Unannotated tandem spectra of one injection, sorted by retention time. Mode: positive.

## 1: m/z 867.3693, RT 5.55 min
453.1692 100 / 454.1681 32 / 437.1983 15 / 455.1685 10 / 766.9684 6 / 459.1805 5 / 615.0068 5 / 534.7234 5 / 749.1871 5 / 695.7922 5 / 698.0102 5 / 380.8568 5 / 558.6177 5 / 595.1554 5 / 455.1332 4 / 553.2601 4 / 329.9391 4 / 315.0342 4 / 707.3779 4 / 103.0531 4 / 348.8284 4 / 84.0447 4 / 119.0853 4 / 430.9211 4 / 773.9806 4 / 648.0200 3 / 360.9279 3 / 383.0226 3

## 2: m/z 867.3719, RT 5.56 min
453.1678 100 / 454.1745 56 / 455.1719 10 / 413.7238 8 / 543.7786 8 / 245.0778 7 / 328.9659 6 / 319.3181 6 / 438.1999 5 / 203.9942 5 / 180.0613 5 / 738.0019 5 / 181.0637 5 / 176.9494 5 / 681.8879 5 / 452.8479 5 / 696.3649 5 / 843.3879 5 / 260.0327 4 / 409.2220 4 / 469.3008 4 / 226.9619 4 / 318.9577 4 / 579.0228 4 / 768.9586 4 / 233.1289 4 / 684.5732 4 / 733.2104 4

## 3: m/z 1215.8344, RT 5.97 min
823.5392 100 / 824.5416 51 / 825.5460 17 / 431.2567 6 / 826.5471 4 / 827.5342 3 / 829.5590 2

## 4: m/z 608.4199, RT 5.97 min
357.2791 100 / 449.2574 28 / 358.2838 28 / 431.2477 12 / 467.2675 11 / 450.2602 7 / 403.2718 5 / 412.2746 4 / 359.2852 4 / 432.2540 4 / 261.1864 4 / 247.1725 3 / 468.2687 3 / 339.2636 3 / 135.1174 3 / 243.2083 3 / 421.2779 3 / 221.1557 3 / 321.2557 3

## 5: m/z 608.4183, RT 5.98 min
357.2783 100 / 449.2585 35 / 358.2843 30 / 467.2671 17 / 431.2475 15 / 412.2750 9 / 221.1524 7 / 450.2596 7 / 275.1991 6 / 339.2685 6 / 149.1345 5 / 261.1889 5 / 215.1797 5 / 608.4179 4 / 359.2935 4 / 161.1315 4 / 403.2614 4 / 175.1487 4 / 195.1381 4 / 468.2705 3 / 412.7765 3 / 433.2505 3 / 321.2553 3 / 411.2753 3 / 147.1156 3 / 394.7697 3 / 235.1685 3 / 403.7744 3

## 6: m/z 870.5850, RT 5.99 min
337.2720 100 / 478.2921 74 / 460.2816 40 / 479.2919 30 / 338.2753 17 / 475.2367 12 / 417.2421 9 / 173.0205 7 / 306.2831 6 / 263.2372 5 / 357.2818 4 / 437.2567 4 / 474.2352 4 / 216.0620 4 / 411.2039 4 / 480.2926 4 / 410.1826 3 / 80.9479 3 / 477.2337 3 / 155.0079 3 / 245.2277 3 / 447.1651 3 / 473.2473 3 / 617.8721 3 / 427.2351 3 / 809.4435 3 / 181.1609 2 / 480.2420 2

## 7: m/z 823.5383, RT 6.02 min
823.5314 100 / 449.2580 85 / 431.2427 39 / 437.1930 27 / 467.2677 19 / 450.2685 18 / 429.2084 16 / 431.2876 15 / 357.2776 13 / 432.2445 12 / 600.3509 12 / 415.2823 11 / 516.2297 10 / 429.2682 10 / 627.3958 10 / 428.3379 10 / 737.3725 9 / 158.9640 9 / 489.2345 9 / 574.2306 9 / 165.1322 8 / 627.8895 8 / 609.8793 8 / 627.9193 8 / 433.2214 8 / 451.2629 8 / 582.6650 8 / 249.1788 8

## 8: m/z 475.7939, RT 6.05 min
184.0751 100 / 240.1001 89 / 280.1446 85 / 337.2060 73 / 337.2759 70 / 449.2513 70 / 413.2293 59 / 431.2471 58 / 80.9487 51 / 473.1965 45 / 473.2387 36 / 104.1083 35 / 314.0682 35 / 437.2548 34 / 415.2951 34 / 241.1045 32 / 467.2722 32 / 432.2417 26 / 82.9437 24 / 289.1487 24 / 433.2948 24 / 290.1600 23 / 338.2077 23 / 395.2155 21 / 185.0931 21 / 271.1455 21 / 427.9291 20 / 417.2834 16

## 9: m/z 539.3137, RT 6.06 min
483.2476 100 / 104.1065 52 / 337.2734 16 / 484.2505 15 / 146.9827 13 / 86.0954 9 / 105.1096 3 / 502.3315 3 / 473.1969 3 / 184.0751 2 / 369.6718 2 / 121.1007 2 / 450.2604 2

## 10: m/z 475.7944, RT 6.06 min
431.2508 100 / 415.2771 89 / 184.0752 77 / 280.1512 76 / 449.2608 70 / 473.2428 52 / 413.2417 52 / 289.1500 47 / 80.9482 42 / 467.2700 39 / 104.1069 39 / 241.0338 35 / 337.2702 32 / 271.1391 31 / 319.2011 30 / 414.2372 30 / 433.2957 29 / 313.2765 28 / 296.0621 27 / 395.2232 23 / 432.2447 22 / 437.2587 22 / 306.2780 21 / 140.0664 21 / 250.1767 20 / 201.1607 19 / 468.2715 18 / 122.0214 18

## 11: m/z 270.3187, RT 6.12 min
270.3165 100 / 170.9642 19 / 222.1465 18 / 81.0704 16 / 88.9548 15 / 131.9356 15 / 203.8968 13 / 181.9053 13 / 186.2163 13 / 102.1295 12 / 86.0951 12 / 98.9603 12 / 180.9502 11 / 121.0608 10 / 136.9313 10 / 229.0470 10 / 115.9641 10 / 214.9305 10 / 84.9628 9 / 218.8692 9 / 182.9652 8 / 151.0255 8 / 142.9390 8 / 184.0740 8 / 216.8488 8 / 118.9591 7 / 221.0691 7 / 250.0888 5

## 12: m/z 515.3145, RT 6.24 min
459.2482 100 / 104.1071 33 / 313.2727 15 / 460.2530 10 / 86.0948 9 / 146.9823 4 / 415.2263 2 / 180.9627 2 / 478.3357 2

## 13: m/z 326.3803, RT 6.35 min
326.3841 100 / 186.2233 32 / 91.0545 19 / 199.9862 14 / 166.9869 10 / 215.8881 9 / 184.0754 9 / 288.9761 9 / 205.0605 9 / 261.8937 8 / 269.9199 8 / 118.9473 8 / 281.2347 8 / 254.8900 8 / 116.9882 7 / 248.8744 7 / 197.1299 7 / 200.8478 7 / 211.0172 7 / 208.8592 6 / 322.0482 6

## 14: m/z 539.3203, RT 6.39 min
539.3182 100 / 104.1074 14 / 187.1069 8 / 102.0905 6 / 251.0978 6 / 262.8905 6 / 270.0831 6 / 250.1824 6 / 299.1019 6 / 339.3179 5 / 213.0519 5 / 323.2095 5 / 503.2386 5 / 535.9443 5 / 185.8857 5 / 121.0278 5 / 215.9921 5 / 296.2895 5 / 439.0838 5 / 316.2986 4 / 182.9744 4 / 220.9364 4 / 475.2030 4 / 181.0509 4 / 537.2554 4 / 373.1890 3 / 416.1230 3 / 391.2630 3

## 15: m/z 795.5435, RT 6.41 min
795.5388 100 / 184.0719 9 / 341.1934 8 / 541.7394 8 / 242.8436 8 / 430.1624 7 / 756.3254 7 / 383.1024 6 / 623.1921 6 / 434.7264 6 / 238.1459 6 / 346.2411 6 / 335.0993 6 / 364.8397 6 / 518.2135 6 / 544.9795 6 / 133.9748 5 / 463.7732 5 / 240.0610 5 / 413.8109 5 / 752.9359 5 / 681.1576 5 / 736.9656 5 / 383.0651 5 / 168.9395 5 / 307.0656 5 / 379.2780 5 / 674.9703 5

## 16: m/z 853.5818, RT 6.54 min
853.5842 100 / 528.9899 13 / 794.6277 12 / 334.9226 9 / 153.0899 8 / 212.1087 8 / 409.3436 7 / 596.9681 7 / 184.0689 7 / 341.1582 7 / 190.0413 7 / 357.1978 7 / 725.0216 7 / 287.0842 6 / 583.0112 6 / 672.6066 6 / 184.8934 6 / 544.2715 6 / 725.3865 6 / 293.2003 6 / 506.1809 6 / 570.2849 6 / 671.6346 6 / 691.3441 6 / 368.8921 6 / 421.6975 6 / 670.5963 5 / 792.5710 5

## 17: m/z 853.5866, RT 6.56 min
853.5865 100 / 204.0892 14 / 184.0716 10 / 670.6146 9 / 671.6265 7 / 211.0353 6 / 448.8032 6 / 443.2735 6 / 794.6257 5 / 285.2559 5 / 832.5855 5 / 114.0924 5 / 146.9789 5 / 668.5273 5 / 796.6284 5 / 468.9940 4 / 795.6228 4 / 573.2770 4 / 208.9071 4 / 804.2593 4 / 264.2654 4 / 462.2408 4 / 434.1618 4 / 462.3612 4 / 614.0333 4 / 400.0915 4 / 813.0367 4 / 126.0505 4

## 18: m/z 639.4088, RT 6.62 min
639.4092 100 / 307.1117 4 / 330.8551 4 / 254.1538 4 / 200.2135 3 / 169.0693 3 / 249.7988 3 / 637.4449 3 / 341.2054 3 / 237.1055 3 / 251.1837 3 / 567.3040 3 / 172.9894 3 / 197.0676 3 / 220.0527 3 / 352.2265 3 / 479.2954 3 / 268.1120 3 / 360.3248 3 / 184.8865 3 / 333.7160 2 / 389.1927 2 / 480.7864 2 / 539.1671 2 / 311.0778 2 / 344.8003 2 / 435.8562 2 / 535.2211 2

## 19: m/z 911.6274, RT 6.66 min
911.6235 100 / 813.5660 16 / 555.1226 14 / 204.0909 14 / 274.8822 14 / 308.1935 12 / 437.1230 12 / 107.0855 11 / 241.0458 11 / 799.0642 11 / 909.5645 11 / 86.0969 10 / 162.8868 10 / 249.1311 10 / 399.0681 10 / 556.3448 10 / 119.0872 9 / 642.7337 9 / 118.0974 9 / 284.8180 9 / 305.9808 9 / 506.2801 9 / 365.1436 9 / 635.8788 9 / 278.9175 8 / 476.1646 8 / 829.4648 8 / 436.1439 8

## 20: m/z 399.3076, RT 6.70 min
399.3073 100 / 135.1121 12 / 193.0237 12 / 170.0583 10 / 214.0583 9 / 189.0090 9 / 149.1311 8 / 160.0260 8 / 304.1168 8 / 187.0475 8 / 157.0141 7 / 133.1001 7 / 186.9789 7 / 114.0019 7 / 121.0676 6 / 239.0704 6 / 241.2087 6 / 117.9598 6 / 197.1341 6 / 343.2182 6 / 247.0829 6 / 353.1243 6 / 174.0228 5 / 199.0742 5 / 154.0511 5 / 259.0590 5 / 88.0398 5 / 344.8078 4

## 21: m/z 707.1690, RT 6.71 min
184.0732 100 / 707.1647 61 / 185.0746 12 / 647.6979 4 / 550.2316 4 / 115.0681 4 / 234.0782 4 / 259.0046 4 / 221.1780 4 / 343.2229 3 / 360.0326 3 / 647.9823 3 / 227.0589 3 / 357.0769 3 / 483.8942 3 / 533.2187 3 / 194.9571 3 / 211.1077 3 / 241.0692 3 / 312.8289 3 / 554.5126 3 / 86.0947 3 / 247.1676 3 / 570.2148 3 / 375.0481 3 / 622.2168 3 / 187.0783 2 / 300.9686 2

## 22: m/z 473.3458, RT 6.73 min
473.3491 100 / 213.0512 11 / 165.0739 6 / 214.9292 5 / 335.1266 5 / 85.1006 5 / 437.2674 5 / 80.9455 5 / 303.8384 5 / 86.1001 4 / 261.9901 4 / 184.0733 4 / 262.9744 4 / 146.0471 4 / 164.9299 4 / 184.8857 4 / 111.0438 4 / 116.9940 4 / 260.1664 4 / 418.3215 4 / 427.2385 4 / 132.9865 4 / 284.8166 4 / 135.0048 3 / 200.9542 3 / 446.2694 3 / 289.0883 3 / 111.0749 3

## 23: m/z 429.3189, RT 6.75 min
429.3213 100 / 426.3690 10 / 166.0835 10 / 255.2139 9 / 184.8906 9 / 201.0088 9 / 231.2035 8 / 141.1303 8 / 256.1693 8 / 329.1095 7 / 90.9781 7 / 148.9921 6 / 242.8499 6 / 204.1419 6 / 132.0773 5 / 199.1480 5 / 268.1133 5 / 352.0976 5 / 86.0971 5 / 414.3033 5 / 115.9651 5 / 427.2794 5 / 203.0296 5 / 391.7926 5 / 265.1404 4 / 361.7281 4 / 151.9415 4 / 159.0736 4

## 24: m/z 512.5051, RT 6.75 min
256.2650 100 / 283.2619 95 / 512.5108 59 / 284.2671 17 / 229.9206 13 / 257.2697 13 / 414.7975 12 / 88.0753 11 / 216.9116 11 / 212.1080 10 / 311.3042 10 / 310.0556 9 / 509.3381 9 / 90.9774 9 / 149.0837 9 / 224.9167 9 / 311.3435 9 / 329.0941 8 / 174.9105 8 / 262.8622 8 / 353.2796 8 / 161.1314 8 / 288.9677 8 / 228.2273 7 / 275.2732 7 / 342.2055 7 / 274.2778 7 / 510.4713 7

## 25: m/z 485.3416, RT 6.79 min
389.2452 100 / 302.9144 64 / 277.1416 63 / 331.2104 61 / 187.0764 58 / 171.9603 53 / 191.0875 53 / 463.2342 52 / 229.0464 51 / 437.2789 51 / 247.2020 46 / 284.2772 45 / 278.1488 43 / 298.1783 43 / 128.0655 42 / 188.9833 42 / 429.2802 42 / 391.1862 41 / 445.2696 41 / 256.2552 40 / 374.1574 40 / 482.2878 40 / 437.2160 39 / 233.1730 38 / 254.9338 38 / 353.0533 38 / 310.8323 35 / 372.2967 35

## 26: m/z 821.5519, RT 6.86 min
821.5542 100 / 184.0732 83 / 642.5785 10 / 766.5652 10 / 185.0796 7 / 436.2300 5 / 767.5673 5 / 182.8915 4 / 817.6586 4 / 766.8592 4 / 810.8370 4 / 770.9806 3 / 233.1105 3 / 224.9897 3 / 411.2168 3 / 670.7412 3 / 759.4418 3 / 184.0495 3 / 655.3274 3 / 517.1769 3 / 86.0955 3 / 175.0311 3 / 407.7123 3 / 227.1709 3 / 335.1783 3 / 439.4037 3 / 656.5259 3 / 458.8664 3

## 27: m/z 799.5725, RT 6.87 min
184.0734 100 / 355.2643 31 / 356.2674 13 / 86.0964 5 / 373.2753 4 / 727.5318 3 / 185.0759 3 / 728.5363 3 / 796.5387 3 / 245.1533 3 / 357.2798 2

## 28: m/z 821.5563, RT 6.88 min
821.5542 100 / 184.0735 96 / 766.5713 25 / 185.0746 14 / 642.5756 10 / 767.5903 6 / 643.5905 6 / 158.9730 5 / 243.0763 5 / 818.6951 5 / 817.2163 5 / 642.6227 5 / 281.2069 4 / 819.5482 4 / 644.6040 4 / 568.1394 4 / 769.1958 4 / 320.8718 4 / 415.2758 4 / 671.3588 4 / 186.1925 4 / 818.0369 4 / 157.1002 4 / 817.7029 4 / 453.1891 4 / 461.2481 4 / 337.2735 4 / 483.5059 4

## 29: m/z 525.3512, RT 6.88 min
525.3489 100 / 283.2600 22 / 184.0750 6 / 463.2704 6 / 357.1516 5 / 359.2160 4 / 217.1920 4 / 295.0901 4 / 367.1472 4 / 522.5988 4 / 386.8422 4 / 510.4057 4 / 104.1057 4 / 250.9185 4 / 293.1021 3 / 470.3368 3 / 522.3066 3 / 82.9452 3 / 139.0400 3 / 202.8988 3 / 505.4744 3 / 385.3038 3 / 382.1876 3 / 148.9072 3 / 175.1130 3 / 393.2285 3 / 481.3427 3 / 507.3566 3

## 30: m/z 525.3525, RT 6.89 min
525.3534 100 / 283.2620 23 / 184.0708 15 / 128.9546 14 / 522.6033 13 / 252.8737 11 / 103.0215 7 / 409.2574 7 / 277.1514 7 / 483.1340 6 / 173.0224 6 / 295.8863 5 / 505.3489 5 / 523.3207 5 / 174.1259 5 / 221.0830 5 / 416.3502 5 / 444.3785 5 / 232.8667 4 / 313.0253 4 / 352.3141 4 / 136.0255 4 / 186.8881 4 / 432.3463 4 / 218.9198 4 / 278.1705 4 / 360.2353 4 / 453.2036 4

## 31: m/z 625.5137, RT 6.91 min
622.0289 100 / 623.0344 23 / 540.0048 17 / 623.2258 8 / 477.9917 6 / 311.2987 4 / 341.2429 4 / 382.3355 4 / 270.2061 4 / 558.0105 4 / 393.9700 3 / 486.0280 3 / 312.2961 2 / 415.9745 2

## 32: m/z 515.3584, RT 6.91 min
515.3546 100 / 256.2668 28 / 512.5038 20 / 513.5143 16 / 513.3703 13 / 401.0645 13 / 284.8424 12 / 128.9519 11 / 455.3087 11 / 204.9797 10 / 228.2309 10 / 375.1557 10 / 228.0481 10 / 494.5071 10 / 151.1117 9 / 239.9838 9 / 285.2279 9 / 283.2782 9 / 109.1018 9 / 284.2937 9 / 296.0485 9 / 83.0618 9 / 396.3310 9 / 331.2285 8 / 414.3146 8 / 257.2646 8 / 455.3527 8 / 358.3025 7

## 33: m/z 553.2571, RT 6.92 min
553.2552 100 / 550.6249 15 / 551.6291 13 / 419.1787 12 / 285.1181 4 / 549.6813 4 / 96.0884 4 / 368.1986 4 / 281.1575 4 / 264.1205 4 / 426.0678 4 / 226.8597 3 / 447.2691 3 / 246.2020 3 / 288.1508 3 / 492.3202 3 / 143.0869 3 / 241.1382 3 / 438.2593 3 / 457.3314 3 / 537.4147 3 / 153.0528 3 / 184.0726 3 / 204.0735 3 / 81.0671 3 / 274.0676 3 / 381.1816 3 / 474.2907 3

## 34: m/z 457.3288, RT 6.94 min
457.3271 100 / 455.3016 12 / 237.1075 11 / 185.8899 7 / 228.2372 7 / 443.3125 7 / 398.1919 6 / 107.0828 6 / 197.0769 6 / 181.0488 6 / 207.1321 5 / 210.0494 5 / 409.1664 5 / 342.2508 5 / 166.0847 5 / 281.1369 5 / 373.1662 5 / 176.9828 5 / 264.1594 5 / 281.0836 5 / 455.3437 5 / 340.9836 5 / 184.0727 4 / 252.8707 4 / 265.1808 4 / 208.0948 4

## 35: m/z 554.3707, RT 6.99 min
554.3723 100 / 311.2998 28 / 283.2707 15 / 551.6298 12 / 158.9658 8 / 312.2983 6 / 552.6471 5 / 551.3483 4 / 445.2941 4 / 313.3057 4 / 216.9257 4 / 497.3230 4 / 226.9605 4 / 396.2053 4 / 335.2979 3 / 195.0970 3 / 99.0832 3 / 171.0329 3 / 395.0834 3 / 81.0722 3 / 264.2649 3 / 351.2422 3 / 80.9450 3 / 239.9402 3 / 323.1832 3 / 200.9556 3 / 415.9061 3 / 511.9321 3

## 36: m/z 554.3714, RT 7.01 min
554.3740 100 / 311.2960 28 / 283.2613 13 / 216.9286 7 / 551.3662 4 / 551.6211 4 / 284.2627 4 / 437.2785 4 / 90.9763 4 / 331.2485 3 / 521.0317 3 / 312.2923 3 / 321.8494 3 / 423.2717 3 / 298.0997 3 / 140.0694 3 / 489.0711 3 / 291.9086 3 / 221.1541 2 / 319.1150 2 / 384.1173 2 / 226.9529 2 / 278.1450 2 / 485.3269 2 / 134.9935 2 / 165.1635 2 / 139.0805 2 / 533.5471 2

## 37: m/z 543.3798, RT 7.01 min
540.5363 100 / 389.2518 42 / 331.2118 26 / 104.1055 24 / 256.2604 24 / 372.2081 21 / 284.3021 20 / 202.0437 20 / 210.8845 19 / 257.2677 19 / 390.2579 19 / 283.2633 19 / 311.2948 19 / 311.2452 18 / 287.3161 18 / 487.4584 16 / 540.3821 16 / 499.2354 15 / 284.2830 15 / 132.9837 15 / 194.0279 15 / 200.9571 15 / 320.8718 15 / 385.2641 15 / 247.0236 14 / 267.9632 14 / 111.0459 14 / 229.2027 14

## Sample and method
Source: Clostridium symbiosum
Instrument: maXis
This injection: time: 72 h anaerobic incubation; material: bacterial culture; method: polar C18 reverse phase, positive ESI, maXis Q-ToF; medium: fecal culture medium with bile salts; strain: Clostridium symbiosum WAL_14673; extract: methanol
Dataset: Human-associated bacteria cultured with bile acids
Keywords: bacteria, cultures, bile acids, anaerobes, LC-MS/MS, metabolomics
